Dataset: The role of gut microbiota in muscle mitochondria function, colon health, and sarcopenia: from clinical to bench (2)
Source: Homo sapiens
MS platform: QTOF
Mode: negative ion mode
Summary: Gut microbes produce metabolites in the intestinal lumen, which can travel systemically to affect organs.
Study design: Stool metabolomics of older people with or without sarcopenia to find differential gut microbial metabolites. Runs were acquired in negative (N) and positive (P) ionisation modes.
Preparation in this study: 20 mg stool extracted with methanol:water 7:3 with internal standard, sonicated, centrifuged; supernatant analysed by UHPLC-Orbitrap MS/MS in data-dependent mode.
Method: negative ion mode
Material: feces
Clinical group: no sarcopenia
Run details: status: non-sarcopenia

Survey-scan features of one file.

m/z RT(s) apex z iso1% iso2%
387.201 331 1.2e4 1 15 4
305.187 331 1.3e4 1 15 -
341.163 331 3.1e3 1 16 28
321.181 331 1.6e3 - - -
174.997 331 1.5e3 - - -
225.112 332 1.4e3 - - -
405.263 333 5.0e3 1 28 -
441.241 333 1.6e3 1 26 -
468.259 333 1.5e3 1 27 -
227.129 335 5.5e3 1 10 -
279.160 336 1.6e3 - - -
215.129 337 5.0e3 1 13 -
170.997 338 1.4e3 - - -
430.226 339 1.8e3 1 24 -
255.822 339 3.1e3 - - -
487.236 339 1.3e3 1 35 -
403.269 340 5.5e3 1 17 -
466.265 340 1.7e3 1 39 -
257.819 344 3.0e3 - - -
204.100 345 2.5e4 1 9 -
227.129 345 5.6e3 1 10 -
183.139 345 1.7e3 - - -
242.176 348 5.4e3 1 12 -
360.109 351 6.5e4 1 13 2
297.113 351 4.0e4 1 13 2
333.090 351 1.8e4 1 14 27
411.105 351 5.4e3 1 16 -
457.953 351 2.2e3 1 20 88
61.989 351 8.6e3 - - -
407.279 351 6.2e3 1 22 -
443.256 351 1.7e3 1 25 34
301.201 358 1.9e3 1 17 -
257.082 360 2.2e3 1 19 -
391.982 363 1.6e3 - - -
229.145 363 3.1e5 1 7 1
211.134 363 9.6e3 1 12 -
251.126 363 4.9e3 1 13 -
354.009 363 2.8e3 1 16 69
330.086 363 2.4e3 1 17 -
167.144 363 2.2e3 - - -
314.119 363 1.6e3 - - -
389.985 363 1.6e3 - - -
467.227 364 3.6e3 1 20 18
407.279 364 1.3e3 - - -
187.134 365 5.5e3 - - -
185.118 366 1.9e3 - - -
257.082 367 3.9e3 1 14 -
211.041 369 2.5e5 1 8 1
371.881 369 4.8e3 1 13 83
256.025 369 2.1e3 - - -
161.036 370 7.7e3 1 9 -
405.263 371 1.5e3 1 25 -
199.805 372 3.3e3 - - -
129.092 373 1.5e3 - - -
283.122 375 1.3e3 - - -
197.808 380 6.4e3 - - -
333.206 381 1.4e3 - - -
225.926 381 1.2e3 - - -
217.003 390 3.4e3 - - -
143.108 393 1.8e3 - - -
469.225 394 1.4e3 1 29 -
315.180 394 1.4e3 - - -
299.165 394 1.3e3 - - -
401.301 395 2.2e3 1 20 -
420.228 395 1.3e3 1 34 -
404.275 396 1.5e3 - - -
484.301 398 3.2e3 1 32 -
449.289 399 1.6e3 1 22 -
405.263 400 1.2e3 - - -
239.060 401 2.8e3 1 19 -
223.028 401 2.1e3 - - -
497.347 401 1.9e3 1 32 -
473.303 401 1.3e3 1 26 37
407.279 402 3.0e3 1 25 -
243.160 403 1.3e3 - - -
201.149 404 6.4e3 1 11 -
199.133 405 1.8e3 - - -
297.149 406 4.3e3 1 19 -
333.126 406 1.2e3 - - -
407.279 410 2.7e3 1 29 -
209.949 412 2.2e3 1 19 20
471.241 416 1.6e3 - - -
391.284 416 1.3e3 - - -
143.108 419 1.4e3 - - -
389.269 420 1.1e4 1 18 -
405.263 422 1.4e3 - - -
257.175 422 1.2e3 - - -
451.305 424 1.6e3 1 25 -
157.123 425 1.8e3 - - -
631.324 428 2.0e3 1 34 35
595.348 428 1.0e4 1 29 6
658.344 428 3.4e3 1 37 -
593.332 428 2.2e3 1 41 -
486.317 428 1.4e3 - - -
153.868 429 1.3e3 - - -
293.175 430 1.6e3 1 23 -
267.123 432 1.8e3 1 17 -
391.285 433 4.1e4 1 16 3
427.261 433 9.3e3 1 22 25
783.574 433 2.7e3 1 36 -
781.559 433 1.3e3 1 37 -
389.269 433 2.6e4 1 17 -
482.285 436 1.3e3 - - -
215.165 438 7.0e3 - - -
359.189 438 6.9e3 1 17 5
219.978 439 2.2e3 - - -
321.206 441 1.5e3 - - -
243.899 442 1.8e3 - - -
213.150 443 1.5e3 - - -
315.253 443 2.2e3 - - -
482.286 444 6.8e3 1 27 -
455.267 444 1.3e3 - - -
511.325 446 1.2e3 - - -
391.285 447 1.0e5 1 16 2
427.261 447 2.5e4 1 19 25
783.576 447 1.7e4 1 42 9
454.280 447 4.7e3 1 26 -
473.287 447 1.3e3 1 26 -
476.262 448 2.0e3 - - -
552.125 452 1.6e3 1 30 88
391.285 453 1.0e5 1 17 2
427.261 453 3.5e4 1 17 24
783.576 453 2.3e4 1 37 8
476.261 453 1.9e3 1 39 -
454.280 453 1.8e3 1 27 -
61.989 454 9.7e3 - - -
410.220 454 1.8e3 1 31 33
437.240 455 7.4e3 1 19 -
374.243 455 1.8e3 1 25 -
239.129 456 1.4e3 - - -
424.245 458 4.0e3 - - -
389.270 459 1.1e5 1 16 -
779.545 459 4.4e4 1 40 11
425.246 459 7.0e3 1 24 29
449.290 459 5.0e3 1 27 -
474.246 459 2.1e3 1 29 -
146.966 459 1.3e3 - - -
471.310 460 1.3e3 - - -
157.123 461 6.1e3 1 9 -
313.238 463 1.3e3 - - -
449.172 463 1.3e3 1 27 37
473.217 464 3.2e3 1 30 -
436.336 465 2.1e3 - - -
457.330 467 1.6e3 1 33 -
387.253 467 1.1e4 1 22 -
438.261 468 1.2e3 1 26 -
471.310 469 3.9e3 1 34 -
425.245 472 1.4e3 1 26 34
389.269 472 5.8e3 1 20 -
171.139 472 2.3e3 - - -
229.181 475 4.3e3 1 13 -
438.261 479 1.1e4 1 17 3
519.367 479 2.0e3 1 30 -
495.325 479 2.0e3 1 36 35
391.284 481 1.8e3 1 26 -
243.196 481 3.4e3 1 14 -
457.307 484 2.0e3 1 29 35
481.352 484 3.9e3 1 28 -
281.154 485 7.7e3 1 17 -
209.948 485 2.3e3 1 24 -
438.261 489 1.8e4 1 16 2
315.253 489 2.4e3 1 19 -
243.899 492 2.4e3 - - -
185.154 492 1.6e3 - - -
476.263 496 3.5e3 1 23 -
427.262 497 1.1e5 1 16 22
61.989 497 1.5e4 - - -
783.578 498 3.7e5 1 52 10
391.285 498 1.5e5 1 18 2
491.210 498 8.8e4 1 27 5
454.280 498 2.6e4 1 18 3
805.557 498 7.6e3 1 38 11
489.213 498 2.0e3 1 33 -
434.266 499 2.1e3 1 23 -
115.921 499 2.8e3 - - -
161.914 499 1.6e3 - - -
781.560 500 6.5e3 1 46 -
536.261 501 3.3e4 1 42 12
425.245 501 6.2e3 1 26 -
452.264 501 3.9e3 1 23 -
436.337 501 1.5e5 1 40 6
499.332 501 6.8e4 1 37 7
873.679 501 1.9e4 - - -
874.684 501 1.8e4 1 33 8
389.269 501 1.0e4 1 20 -
472.312 501 3.2e3 1 48 31
550.328 501 2.1e3 1 51 -
521.313 502 1.9e3 - - -
197.808 503 3.8e3 - - -
195.811 503 3.4e3 - - -
485.324 504 1.3e3 - - -
199.804 506 1.8e3 - - -
249.186 507 3.8e3 1 18 -
471.345 507 1.8e3 1 36 -
185.154 508 2.1e3 - - -
118.920 509 2.6e3 - - -
449.326 509 1.5e3 1 30 -
243.196 510 2.5e3 1 18 -
217.003 510 2.0e3 - - -
455.315 511 2.9e3 1 30 -
219.977 512 1.6e3 - - -
243.899 516 2.1e3 - - -
209.948 516 1.5e3 - - -
514.336 519 1.6e3 1 30 -
452.277 521 1.6e4 1 17 3
552.201 521 1.3e3 1 29 -
373.273 524 1.4e3 - - -
271.227 527 1.9e3 1 16 -
257.212 528 4.1e3 1 14 -
239.067 529 1.4e3 - - -
485.326 530 1.2e3 - - -
295.227 533 1.9e3 1 17 -
471.346 535 1.7e3 1 26 -
478.292 539 1.8e3 1 27 -
199.170 541 1.5e3 - - -
436.282 542 1.4e3 - - -
271.227 543 2.3e3 - - -
485.325 545 3.8e3 1 28 -
471.346 546 3.3e3 1 26 -
751.585 548 2.5e3 1 46 -
379.248 548 1.3e3 1 22 -
411.266 548 1.2e3 1 23 33
375.290 548 2.2e4 1 18 3
297.243 555 4.7e3 1 20 -
375.290 557 4.2e4 1 18 2
751.586 557 2.1e4 1 43 8
475.214 557 1.2e4 1 30 7
411.266 557 4.6e3 1 22 30
134.894 557 4.9e4 - - -
137.892 557 1.2e3 - - -
462.297 559 1.3e3 1 41 -
271.227 564 1.5e3 - - -
373.274 565 1.8e3 1 26 -
507.313 572 1.7e3 1 31 -
199.170 574 6.1e3 1 11 -
205.160 576 1.8e3 - - -
295.227 579 2.0e3 1 18 -
475.215 584 1.5e5 1 29 5
411.266 584 8.3e3 1 20 28
435.310 584 5.3e3 1 28 -
216.853 584 2.9e3 - - -
751.587 585 1.2e5 1 45 7
375.290 585 3.4e4 1 18 2
473.219 585 3.3e3 1 27 -
773.567 585 2.8e3 1 48 -
116.928 586 7.0e4 - - -
117.929 586 5.9e3 - - -
115.921 586 5.7e3 - - -
161.914 586 3.6e3 - - -
114.934 586 2.1e3 - - -
460.267 586 1.8e3 1 22 -
384.236 590 1.9e3 1 24 -
134.895 591 1.5e5 - - -
299.259 591 1.4e5 1 12 1
136.892 591 3.8e4 1 8 2
335.235 591 2.5e4 1 15 25
99.926 591 1.6e4 1 9 -
399.183 591 1.2e4 1 22 5
135.895 591 9.0e3 - - -
132.900 591 4.0e3 - - -
621.505 591 1.4e3 1 39 -
375.289 594 1.3e3 - - -
373.274 596 7.3e3 1 20 -
409.250 596 1.6e3 - - -
213.186 599 4.5e3 1 14 -
297.243 605 2.3e4 1 15 -
333.219 605 1.7e3 1 25 31
297.243 622 5.8e3 1 21 -
333.219 623 1.2e3 - - -
277.217 631 7.6e3 1 18 -
271.227 634 3.1e3 1 18 -
283.263 636 5.6e3 1 17 -
227.201 638 1.6e3 - - -
982.987 648 1.7e3 - - -
234.819 657 2.4e3 1 20 -
134.895 663 1.1e5 - - -
136.891 663 2.7e4 - - -
158.939 663 1.9e4 1 10 3
135.895 663 6.9e3 - - -
114.949 664 1.7e3 - - -
341.211 664 3.0e3 1 20 -
132.900 665 2.8e3 - - -
115.921 666 1.0e4 - - -
161.914 666 7.6e3 - - -
137.892 666 2.2e3 - - -
279.232 666 1.7e3 - - -
134.894 693 4.8e4 - - -
255.232 693 1.5e3 - - -
136.891 694 1.3e4 - - -
343.226 694 1.6e3 - - -
132.900 694 1.5e3 - - -
137.892 702 1.3e3 - - -
1035.990 704 6.1e3 - - -
498.914 705 2.6e3 - - -
113.989 705 1.6e3 - - -
248.960 705 8.6e3 - - -
1034.990 709 7.4e4 - - -
158.939 710 1.6e4 1 11 3
381.173 710 6.0e3 1 28 -
114.949 710 1.4e3 - - -
362.940 712 4.6e3 - - -
112.986 714 1.2e5 - - -
1033.988 714 4.0e5 - - -
384.934 716 2.1e3 - - -
154.973 716 6.5e3 - - -
393.892 717 1.3e3 - - -
378.917 719 2.4e3 - - -
68.996 721 8.7e3 - - -
158.939 724 2.0e4 1 10 4
114.949 724 1.7e3 - - -
116.928 725 1.1e5 - - -
99.926 725 1.3e4 1 11 -
117.929 725 7.3e3 - - -
114.934 725 3.2e3 - - -
146.966 725 2.4e3 - - -
61.989 725 2.4e3 - - -
118.927 725 2.1e3 - - -
143.991 725 3.2e3 - - -
445.253 726 1.7e3 1 27 -
141.017 726 1.3e5 1 3 -
417.321 726 4.5e4 1 17 3
59.015 726 1.9e4 - - -
305.022 726 1.4e4 - - -
387.025 726 1.2e4 - - -
223.020 726 8.2e3 - - -
363.251 726 5.9e3 1 17 -
469.028 726 5.7e3 - - -
551.030 726 3.0e3 - - -
194.989 726 2.1e3 - - -
281.248 727 1.1e4 1 16 -
102.923 727 2.1e3 - - -
118.919 728 3.9e4 - - -
381.007 728 1.4e3 - - -
393.276 728 4.3e3 1 21 28
299.005 728 3.6e3 - - -
283.028 728 2.5e3 - - -
201.025 729 2.5e4 1 13 10
343.036 729 8.4e3 1 34 29
441.016 729 1.3e3 - - -
359.014 729 1.5e4 1 17 12
517.002 729 3.7e3 1 24 28
501.024 729 1.4e3 - - -
378.984 730 4.4e3 1 17 13
217.003 730 1.6e5 1 4 1
374.992 730 5.9e4 1 6 9
532.980 730 1.4e4 1 11 9
173.013 730 8.3e3 1 4 -
690.969 730 3.6e3 1 25 15
456.994 730 2.7e3 1 13 -
614.983 730 2.1e3 1 16 23
392.964 731 6.7e3 1 12 32
410.936 731 3.1e3 1 15 79
550.952 731 2.6e3 1 18 49
220.995 731 1.7e3 - - -
234.975 731 1.5e4 1 6 35
210.931 732 1.2e3 - - -
980.013 735 2.0e3 - - -
219.978 738 2.3e3 - - -
146.966 739 1.5e3 - - -
192.958 740 2.6e3 - - -
257.819 742 2.8e3 - - -
255.822 742 2.5e3 - - -
134.894 742 4.4e3 1 12 30
153.868 742 2.8e3 - - -
197.808 743 3.6e4 - - -
195.811 743 2.9e4 - - -
199.805 743 1.5e4 - - -
160.842 743 1.4e4 1 2 95
164.837 743 4.0e3 - - -
116.929 743 1.2e5 - - -
99.926 743 1.8e4 1 10 3
114.934 743 3.5e3 - - -
118.927 743 2.3e3 - - -
201.802 743 2.1e3 - - -
117.929 744 9.2e3 - - -
155.865 744 1.8e3 - - -
209.949 745 4.3e3 1 13 14
243.899 746 2.6e3 - - -
197.903 746 1.4e3 - - -
219.850 747 2.8e3 - - -
225.926 752 2.0e3 - - -
143.865 754 1.2e3 - - -
221.849 755 2.2e3 - - -
141.868 757 1.9e3 - - -
254.856 762 2.0e3 - - -
81.954 762 1.6e3 - - -
194.928 763 6.6e3 - - -
216.909 763 3.8e3 - - -
330.842 763 2.1e3 - - -
254.949 763 1.8e3 - - -
179.882 763 1.2e3 - - -
232.874 764 3.0e3 - - -
96.961 765 8.4e5 - - -
79.958 765 3.4e4 - - -
98.957 765 2.2e4 - - -
97.960 765 3.5e3 - - -
292.895 766 2.6e3 - - -
151.887 766 1.6e3 - - -
167.882 771 1.5e3 - - -
247.839 772 3.4e3 - - -
